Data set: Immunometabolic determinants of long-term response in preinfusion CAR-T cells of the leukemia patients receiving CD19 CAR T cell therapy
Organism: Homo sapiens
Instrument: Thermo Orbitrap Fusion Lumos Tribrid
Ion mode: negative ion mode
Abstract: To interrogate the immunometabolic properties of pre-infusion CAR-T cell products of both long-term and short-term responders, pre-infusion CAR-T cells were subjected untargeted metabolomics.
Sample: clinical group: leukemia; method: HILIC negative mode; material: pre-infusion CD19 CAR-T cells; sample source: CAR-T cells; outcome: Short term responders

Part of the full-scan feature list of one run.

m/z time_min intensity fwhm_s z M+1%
113.994 1.47 1.3e5 28 - -
88.015 1.47 3.1e4 5 - -
201.907 1.47 8.0e4 27 - -
398.124 1.47 4.6e4 37 - -
115.040 1.48 2.9e5 5 - -
162.940 1.48 4.8e4 19 - -
201.686 1.49 8.5e4 7 - -
116.010 1.49 7.9e4 36 - -
124.984 1.50 1.7e5 21 - -
231.943 1.52 4.1e4 16 - -
243.899 1.52 3.6e4 11 - -
241.899 1.53 4.8e4 8 - -
293.944 1.53 2.9e4 24 - -
112.999 1.55 2.8e5 15 - -
214.880 1.55 4.4e4 13 - -
85.006 1.55 3.2e4 9 - -
143.991 1.55 1.1e5 75 - -
202.109 1.55 4.3e4 16 - -
243.917 1.57 3.5e4 34 - -
112.999 1.58 2.6e5 3 - -
302.055 1.58 4.5e4 33 - -
158.947 1.59 3.5e4 7 - -
158.946 1.60 5.5e4 8 - -
202.039 1.60 4.3e4 4 - -
85.007 1.60 3.9e4 15 - -
112.999 1.62 3.1e5 2 - -
133.992 1.62 1.9e5 7 - -
160.943 1.62 5.6e4 88 - -
372.972 1.62 5.5e4 43 - -
297.134 1.62 5.0e4 34 - -
130.023 1.62 3.4e4 46 - -
101.024 1.63 2.2e5 13 - -
202.055 1.64 7.9e4 4 - -
285.888 1.65 5.0e4 44 - -
103.004 1.66 4.7e4 67 - -
178.292 1.66 4.2e4 3 - -
133.992 1.67 2.5e5 4 - -
156.945 1.67 2.1e5 137 - -
288.976 1.67 3.5e4 44 - -
180.030 1.67 2.8e4 109 - -
94.981 1.68 2.7e5 14 - -
123.902 1.68 2.4e5 19 - -
119.947 1.68 7.0e4 53 - -
202.110 1.68 5.6e4 8 - -
127.897 1.68 4.2e4 68 - -
201.987 1.68 3.0e4 21 - -
121.944 1.68 2.8e4 65 - -
153.869 1.68 2.8e4 20 - -
111.020 1.70 2.1e5 11 - -
159.066 1.71 2.3e5 40 - -
112.992 1.71 3.5e4 6 - -
202.088 1.72 2.6e5 5 - -
71.014 1.72 4.5e4 92 - -
85.007 1.72 3.9e4 10 - -
85.006 1.72 3.7e4 7 - -
113.994 1.73 1.0e5 18 - -
158.945 1.74 6.1e4 7 - -
132.868 1.74 4.5e4 69 - -
88.015 1.74 3.7e4 10 - -
158.871 1.74 2.8e4 15 - -
179.038 1.75 2.3e5 9 - -
201.683 1.75 1.1e5 5 - -
89.814 1.75 3.0e4 9 - -
121.029 1.77 2.6e5 11 - -
101.024 1.77 2.0e5 10 - -
202.115 1.77 3.4e4 4 - -
202.058 1.78 1.5e5 8 - -
202.472 1.78 5.9e4 5 - -
112.983 1.79 4.9e4 6 - -
88.015 1.79 4.5e4 5 - -
202.048 1.79 6.0e4 7 - -
202.118 1.79 3.1e4 10 - -
136.040 1.80 4.1e4 12 - -
159.943 1.82 7.1e4 96 - -
275.036 1.83 4.0e4 64 - -
254.961 1.83 3.2e4 48 - -
180.034 1.83 2.8e4 102 - -
158.946 1.85 6.0e4 18 - -
263.950 1.87 1.7e5 81 - -
214.144 1.87 5.1e4 14 - -
94.981 1.89 2.5e5 67 - -
179.038 1.89 2.5e5 13 - -
202.112 1.89 5.6e4 4 - -
173.118 1.89 4.9e4 39 - -
217.108 1.89 4.0e4 45 - -
89.814 1.89 3.9e4 7 - -
164.951 1.89 3.7e4 41 - -
205.206 1.89 2.8e4 6 - -
135.988 1.89 2.8e4 22 - -
111.937 1.90 1.2e5 61 - -
80.965 1.90 7.4e4 26 - -
112.982 1.90 4.9e4 19 - -
80.974 1.90 4.0e4 26 - -
135.940 1.90 3.9e4 14 - -
212.911 1.90 2.9e4 72 - -
184.938 1.90 1.9e5 44 - -
141.938 1.90 8.1e4 45 - -
195.050 1.90 5.9e4 29 - -
121.030 1.91 3.0e5 3 - -
202.061 1.91 2.8e5 7 - -
